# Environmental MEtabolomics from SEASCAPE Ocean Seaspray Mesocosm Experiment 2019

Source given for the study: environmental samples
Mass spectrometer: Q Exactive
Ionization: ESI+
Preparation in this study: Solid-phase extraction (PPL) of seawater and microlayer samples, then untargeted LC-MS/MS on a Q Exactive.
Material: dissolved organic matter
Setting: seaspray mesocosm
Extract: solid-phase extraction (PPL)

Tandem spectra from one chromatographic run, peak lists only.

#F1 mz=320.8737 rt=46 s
176.106 (21), 220.131 (18), 230.154 (50), 246.149 (39), 258.147 (28), 260.127 (21), 261.127 (29), 262.134 (55), 271.106 (22), 274.179 (20), 276.157 (30), 276.194 (24), 277.152 (23), 284.162 (19), 288.121 (22), 288.158 (36), 289.116 (31), 302.137 (58), 302.173 (100), 302.209 (28), 303.134 (60), 303.169 (18)

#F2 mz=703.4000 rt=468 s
321.297 (3), 703.398 (100)

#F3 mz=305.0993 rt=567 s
137.060 (10), 157.101 (8), 161.096 (6), 171.116 (7), 199.112 (8), 203.106 (13), 213.127 (9), 217.084 (7), 217.122 (9), 227.106 (7), 231.102 (7), 231.137 (10), 241.124 (10), 241.157 (10), 245.115 (10), 245.153 (12), 247.132 (12), 259.131 (14), 259.168 (9), 287.126 (10), 287.165 (14), 305.097 (100)

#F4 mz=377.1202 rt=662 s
109.064 (5), 123.079 (5), 137.059 (5), 157.100 (5), 163.111 (5), 201.126 (5), 217.084 (5), 229.120 (5), 231.100 (4), 271.167 (6), 285.147 (5), 295.167 (5), 299.163 (6), 313.141 (6), 313.177 (5), 317.136 (5), 319.113 (8), 331.152 (6), 341.135 (5), 359.146 (7), 359.183 (6), 377.117 (100)

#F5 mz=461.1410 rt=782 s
95.048 (4), 95.085 (3), 101.059 (6), 107.085 (5), 109.064 (4), 115.057 (6), 121.100 (6), 133.100 (5), 145.100 (5), 147.115 (4), 151.074 (5), 159.080 (5), 159.116 (5), 187.110 (6), 201.126 (5), 211.095 (10), 212.099 (5), 257.116 (4), 345.129 (6), 363.141 (5), 389.251 (10), 461.138 (100)

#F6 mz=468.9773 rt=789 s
169.013 (30), 170.016 (2), 174.067 (68), 175.075 (20), 176.079 (2), 186.016 (11), 187.023 (2), 208.037 (2), 209.044 (2), 233.044 (1), 300.972 (4), 324.062 (3), 325.069 (2), 326.951 (5), 327.049 (2), 341.066 (2), 342.073 (2), 468.978 (100)

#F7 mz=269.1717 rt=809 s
145.100 (1), 159.116 (1), 181.101 (1), 183.116 (1), 185.096 (1), 195.116 (2), 209.096 (1), 209.131 (1), 211.110 (1), 213.090 (1), 213.127 (1), 223.112 (2), 223.150 (2), 227.107 (1), 227.143 (2), 241.122 (1), 241.157 (1), 251.070 (1), 251.105 (1), 251.142 (1), 251.179 (1), 269.172 (100)

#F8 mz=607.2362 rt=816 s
149.023 (87), 157.082 (12), 189.054 (33), 193.049 (76), 227.053 (46), 251.089 (13), 255.084 (100), 281.101 (53), 295.116 (17), 309.134 (22), 325.123 (14), 341.065 (40), 353.154 (16), 359.073 (17), 375.139 (25), 385.091 (64), 393.152 (37), 403.169 (14), 429.117 (53), 473.141 (20), 491.151 (52), 607.231 (64)

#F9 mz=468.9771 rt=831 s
149.023 (2), 169.013 (24), 174.067 (48), 175.075 (15), 186.016 (9), 187.024 (1), 193.049 (2), 208.035 (1), 209.044 (1), 233.044 (1), 296.067 (1), 300.971 (5), 324.063 (3), 325.072 (1), 326.951 (5), 327.049 (2), 341.065 (2), 342.074 (2), 468.977 (100)

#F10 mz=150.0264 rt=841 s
66.042 (1), 94.037 (1), 99.039 (1), 112.047 (1), 121.028 (2), 122.032 (12), 150.027 (100)

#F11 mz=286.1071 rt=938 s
258.074 (5), 268.096 (62), 286.104 (100)

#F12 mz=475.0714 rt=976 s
59.049 (2), 97.026 (3), 139.073 (8), 155.068 (5), 197.115 (4), 213.110 (10), 255.157 (13), 271.152 (3), 291.133 (3), 311.182 (3), 313.199 (100), 383.069 (14), 475.072 (20)
